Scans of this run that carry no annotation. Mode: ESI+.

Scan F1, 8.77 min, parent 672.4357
123.042 5
137.058 5
181.083 5
195.099 3
197.080 3
209.078 5
223.094 3
237.110 4
251.125 3
255.120 5
311.146 3
313.162 3
329.158 4
672.432 100

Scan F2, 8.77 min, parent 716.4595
123.042 54
137.056 37
181.084 28
197.078 43
209.078 43
223.094 27
237.110 23
255.120 31
329.157 22
341.158 25
369.190 23
399.200 23
415.192 22
716.460 100

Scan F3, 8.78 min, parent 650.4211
123.041 6
133.086 2
137.059 3
181.084 4
183.060 3
197.077 3
209.078 3
237.111 2
255.120 4
295.154 3
329.157 4
341.155 3
647.475 3
650.421 100

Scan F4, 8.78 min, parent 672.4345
123.041 10
123.080 6
137.058 6
181.084 8
195.099 7
209.079 12
223.094 6
237.110 8
255.119 7
311.146 6
329.156 10
341.154 6
369.187 6
672.433 100

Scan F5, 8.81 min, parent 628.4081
123.042 6
137.057 4
181.084 5
195.100 3
197.079 4
209.078 6
237.110 5
255.120 4
267.120 3
295.152 4
311.146 3
323.148 3
329.156 5
628.407 100

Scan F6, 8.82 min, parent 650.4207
121.101 9
123.041 26
137.058 18
181.083 17
195.098 12
197.080 20
209.078 15
211.094 11
237.110 16
255.120 21
295.150 9
329.154 14
647.462 9
650.421 100

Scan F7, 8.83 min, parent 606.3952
123.042 9
123.082 6
181.084 7
195.099 3
197.078 7
209.076 4
237.110 3
255.120 4
267.121 3
329.156 4
341.158 3
345.152 4
603.448 4
606.395 100

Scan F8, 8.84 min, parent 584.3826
123.042 5
181.083 6
193.083 3
197.077 4
209.077 6
223.096 3
237.109 4
279.121 4
295.151 4
311.147 4
323.145 3
329.154 4
341.156 4
584.381 100

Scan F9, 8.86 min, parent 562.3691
89.059 3
123.041 5
123.081 4
137.056 3
181.084 4
197.079 5
209.079 6
267.121 3
271.115 3
305.137 3
501.395 3
559.434 6
560.440 4
562.369 100

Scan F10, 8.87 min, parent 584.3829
123.042 15
137.057 8
139.074 9
181.085 9
197.077 7
209.079 18
223.094 8
237.109 12
267.120 10
295.150 7
323.148 7
325.161 7
341.156 8
584.382 100

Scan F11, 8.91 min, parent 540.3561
123.042 22
123.081 22
137.058 16
181.083 25
193.084 19
195.098 22
209.079 22
235.129 16
237.112 20
251.125 19
279.118 18
295.117 23
295.152 19
540.356 100

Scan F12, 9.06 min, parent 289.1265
97.065 10
109.071 7
109.102 6
111.044 6
121.103 8
123.080 15
137.094 11
145.100 6
153.055 7
169.089 7
173.139 5
195.105 7
287.107 10
289.125 100

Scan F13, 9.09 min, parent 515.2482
123.042 100
123.080 32
137.057 51
139.074 18
181.084 47
195.099 19
197.078 40
209.078 36
237.109 38
251.091 18
251.126 21
255.121 38
256.262 21
267.121 45

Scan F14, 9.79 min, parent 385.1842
95.085 26
97.065 30
109.101 27
121.102 30
123.041 92
123.081 48
137.058 40
179.106 24
181.084 27
183.062 79
197.079 26
237.110 34
253.144 24
255.122 100

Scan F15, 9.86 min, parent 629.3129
123.041 77
137.057 38
181.083 64
195.100 41
197.078 52
209.078 54
211.095 31
237.109 41
255.121 56
295.155 43
311.147 41
313.159 38
325.166 31
329.160 100

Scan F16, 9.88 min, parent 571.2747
123.042 100
123.081 32
137.057 68
181.084 85
195.100 48
197.078 48
209.078 63
251.126 32
283.113 36
295.152 51
311.146 46
313.163 54
329.157 67
569.288 32

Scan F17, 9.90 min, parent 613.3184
123.041 100
137.058 45
181.084 46
183.064 38
195.100 53
197.079 63
209.080 54
223.095 35
237.110 56
255.120 71
295.153 59
311.148 41
313.164 40
329.156 76

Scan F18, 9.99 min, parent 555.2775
123.042 100
137.058 48
179.068 48
181.084 83
193.083 42
195.098 69
209.079 40
223.094 41
237.111 86
295.113 49
295.152 66
309.168 42
552.636 87
555.278 42

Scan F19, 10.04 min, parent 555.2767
123.042 100
123.080 50
137.058 64
181.084 75
193.084 59
195.099 46
197.079 39
209.078 43
237.109 58
251.125 43
253.105 38
295.153 40
311.148 40
552.637 72

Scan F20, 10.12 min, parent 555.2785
123.043 100
123.081 56
181.084 76
193.083 45
195.100 61
209.078 57
237.109 56
251.128 48
255.120 46
295.116 51
295.152 45
311.147 63
313.163 45
552.635 95

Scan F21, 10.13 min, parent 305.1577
81.071 3
101.059 3
109.101 5
123.080 12
135.117 3
137.097 3
145.100 3
159.115 3
169.086 6
191.068 3
247.092 4
249.110 5
303.148 9
305.158 100

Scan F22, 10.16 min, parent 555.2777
123.041 100
123.079 40
137.058 60
181.083 73
193.084 46
195.099 50
197.078 40
209.078 64
223.095 38
235.131 38
237.110 74
251.126 47
295.154 35
552.635 74

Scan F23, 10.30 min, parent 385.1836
109.100 24
121.062 34
123.042 92
123.081 60
137.058 52
137.095 27
179.070 36
179.103 28
181.083 49
183.062 92
195.099 28
197.078 31
237.110 35
255.120 100

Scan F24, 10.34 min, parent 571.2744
123.042 100
123.081 50
137.057 67
181.084 71
195.099 45
197.079 65
209.080 64
237.111 71
251.128 46
295.152 48
311.146 44
313.161 54
325.162 43
329.158 92

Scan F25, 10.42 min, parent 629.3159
123.042 95
137.057 46
181.085 70
183.063 41
195.100 43
197.078 49
209.080 51
237.110 39
255.122 52
311.149 35
329.159 100
341.154 38
627.331 35
627.534 81

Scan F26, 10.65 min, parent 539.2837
123.041 45
123.080 52
124.087 24
139.075 27
181.084 31
197.078 28
209.078 25
237.111 40
253.105 25
279.119 26
282.280 100
295.149 31
299.306 25
539.282 25

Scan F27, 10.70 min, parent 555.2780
123.042 100
123.080 52
124.087 62
137.058 32
177.089 33
181.083 83
193.085 33
195.100 49
237.110 60
251.125 40
267.120 34
295.151 34
552.637 80
555.278 33

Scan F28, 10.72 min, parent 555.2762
123.042 100
123.081 65
124.087 38
137.058 33
181.084 70
195.099 46
197.078 40
209.078 43
237.111 56
255.123 32
551.637 32
552.637 67
553.294 34
555.282 31

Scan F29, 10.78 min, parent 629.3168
97.065 32
123.042 54
123.081 56
124.086 34
137.057 57
181.084 53
195.099 38
197.079 39
211.095 35
237.110 41
255.119 48
295.153 42
329.159 100
627.530 43

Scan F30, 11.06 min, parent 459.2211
97.065 61
101.060 26
109.101 26
113.061 24
121.101 28
123.042 61
123.080 100
124.087 74
135.079 26
137.097 41
139.075 40
181.084 40
255.122 52
269.136 28

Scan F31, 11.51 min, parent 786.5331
123.041 11
124.087 100
125.091 9
195.100 6
209.079 7
255.119 6
495.265 25
496.267 11
551.329 42
552.333 13
607.393 41
608.393 18
663.455 38
664.456 16

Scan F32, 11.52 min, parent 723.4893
123.080 6
439.202 19
495.267 88
496.269 26
551.329 100
552.334 36
553.334 6
607.392 94
608.395 38
609.396 9
663.455 59
664.458 32
685.438 37
686.441 11

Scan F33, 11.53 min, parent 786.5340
123.043 7
124.087 100
125.090 11
209.077 7
255.123 7
329.157 10
495.266 38
496.273 13
551.328 41
552.332 17
607.390 41
608.393 23
663.453 28
664.457 21

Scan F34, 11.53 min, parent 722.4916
123.042 7
439.205 19
440.206 7
495.266 88
496.271 29
551.330 100
552.333 41
607.391 83
608.394 30
663.452 55
664.459 27
665.461 8
685.435 32
686.442 8

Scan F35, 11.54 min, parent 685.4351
123.041 12
123.080 9
137.057 10
181.086 10
195.101 7
197.076 6
209.078 11
237.107 7
255.120 9
329.157 17
381.188 8
387.197 7
683.599 8
685.437 100

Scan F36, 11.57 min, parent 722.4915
123.042 21
123.081 15
329.156 16
439.202 15
495.267 91
496.269 29
551.328 100
552.331 37
607.391 79
608.394 32
609.401 12
663.453 55
664.456 28
685.435 28

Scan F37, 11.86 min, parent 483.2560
123.042 44
123.080 36
124.087 100
179.069 28
179.106 29
181.083 39
193.084 22
209.077 26
223.094 20
237.109 38
251.127 32
295.152 28
481.242 29
483.263 23

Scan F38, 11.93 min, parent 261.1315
95.088 2
97.065 2
123.081 4
259.115 14
261.131 100

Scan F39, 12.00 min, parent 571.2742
123.042 100
137.056 46
181.084 50
183.063 33
195.099 49
197.078 41
209.079 47
235.131 30
255.122 64
283.115 31
313.160 32
323.144 30
325.163 32
329.158 81

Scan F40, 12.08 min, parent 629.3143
123.042 60
137.057 39
181.084 48
183.064 27
197.078 35
209.080 30
237.110 27
253.142 26
255.120 48
295.151 29
311.148 27
323.145 28
329.157 100
341.158 27

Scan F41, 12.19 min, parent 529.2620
123.043 100
137.056 29
179.067 35
181.084 56
193.083 26
195.102 29
197.079 54
209.078 86
211.092 27
223.094 29
237.107 34
255.119 39
267.120 81
271.119 27

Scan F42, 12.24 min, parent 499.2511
123.041 100
179.067 40
181.083 95
193.086 33
195.100 37
197.080 51
209.079 55
223.093 36
237.110 68
255.121 63
267.121 44
295.152 40
309.168 34
497.271 34

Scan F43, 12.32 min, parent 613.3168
123.041 100
137.058 54
181.084 80
195.100 58
209.078 60
237.111 57
255.119 60
295.152 43
309.167 38
311.147 47
313.163 46
323.147 51
329.158 76
341.157 52

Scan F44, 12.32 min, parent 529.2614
123.041 100
137.057 46
181.083 50
193.082 26
195.099 34
197.078 51
209.078 78
223.092 26
251.126 36
253.106 25
255.120 46
267.120 45
271.114 26
329.157 34

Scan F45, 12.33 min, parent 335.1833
123.043 8
191.067 4
193.082 4
221.115 4
223.095 4
235.130 4
275.163 4
277.140 12
277.181 6
279.117 6
279.155 8
333.153 100
333.207 5
335.179 15

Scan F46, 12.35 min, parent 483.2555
123.041 100
181.084 52
193.085 28
197.079 37
209.078 57
223.094 41
235.130 33
237.111 62
251.123 35
265.105 23
295.152 40
481.243 36
481.278 24
483.257 43

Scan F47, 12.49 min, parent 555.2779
123.042 100
137.057 48
181.084 61
193.084 45
197.079 48
209.078 48
223.093 45
237.109 43
251.125 43
255.119 38
267.120 43
295.152 37
552.632 55
555.277 52

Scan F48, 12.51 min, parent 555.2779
123.042 100
137.059 38
179.070 54
181.085 62
193.085 53
195.099 45
197.079 57
209.079 40
237.111 56
255.119 43
267.122 38
311.148 46
552.637 81
553.292 46

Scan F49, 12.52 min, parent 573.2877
123.041 92
137.057 53
181.084 63
195.099 60
197.077 43
209.080 31
237.110 49
255.121 53
269.135 32
295.151 32
313.161 31
329.158 100
571.304 28
571.505 27

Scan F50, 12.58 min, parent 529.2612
123.042 100
137.057 38
179.070 26
181.084 61
193.083 24
195.100 33
197.078 50
209.079 95
237.111 47
251.124 23
255.120 32
267.120 49
283.113 24
329.160 24

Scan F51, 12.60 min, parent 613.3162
123.042 100
137.058 67
181.082 59
183.063 37
193.084 36
195.098 49
197.079 46
209.079 45
237.110 47
251.123 38
255.121 62
313.162 40
323.146 40
329.158 73

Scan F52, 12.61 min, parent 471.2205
123.041 67
137.058 34
181.084 55
193.084 30
197.078 51
207.100 21
209.080 100
223.095 45
237.110 27
267.118 58
281.137 23
325.162 21
341.159 22
469.239 32

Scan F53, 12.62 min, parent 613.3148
123.042 100
137.057 39
181.084 88
193.084 53
195.100 43
197.078 37
209.081 45
237.111 42
255.121 48
295.150 54
307.152 41
311.148 71
313.160 38
329.157 83

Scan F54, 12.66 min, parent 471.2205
123.042 100
165.052 35
179.104 29
181.084 50
195.100 23
197.076 23
207.097 25
209.079 84
223.095 45
237.108 24
255.122 42
267.120 36
281.136 31
283.112 25

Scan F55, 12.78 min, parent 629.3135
123.041 57
137.057 40
181.084 25
195.099 30
197.078 42
209.079 40
237.111 37
255.121 32
267.119 24
311.147 25
323.148 32
325.161 25
329.158 100
341.157 25

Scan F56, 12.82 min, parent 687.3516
123.042 88
137.058 56
181.084 59
195.100 51
197.080 68
209.080 57
237.111 43
253.107 43
255.120 89
311.145 47
329.159 100
369.191 56
385.183 48
685.439 69

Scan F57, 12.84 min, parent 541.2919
123.042 100
137.057 49
179.067 40
181.083 60
195.099 58
197.080 43
209.078 71
235.131 42
237.110 67
251.124 42
267.121 35
295.152 65
539.281 39
541.299 38

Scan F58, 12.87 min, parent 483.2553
121.062 39
123.042 100
179.068 39
181.083 54
193.083 35
195.100 51
209.079 73
223.095 49
237.111 90
293.174 35
295.152 61
351.179 35
481.243 36
483.256 41

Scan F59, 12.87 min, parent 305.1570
123.042 2
123.082 2
191.069 1
217.113 2
219.135 2
245.113 2
247.093 7
247.137 2
249.111 4
249.181 1
303.142 16
305.156 100

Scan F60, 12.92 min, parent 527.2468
123.042 97
137.057 47
181.084 61
193.084 36
195.098 39
197.079 34
209.079 100
223.094 53
235.132 35
237.109 38
267.120 46
281.138 34
325.158 34
525.270 37

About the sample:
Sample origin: Homo sapiens
Acquired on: maXis
Sample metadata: method: C18 RP-UHPLC, positive ESI, Bruker maXis Impact HD; extract: 90% ethanol, resuspended in 50% methanol; material: feces (swab extract)
Dataset: feeding study
MassIVE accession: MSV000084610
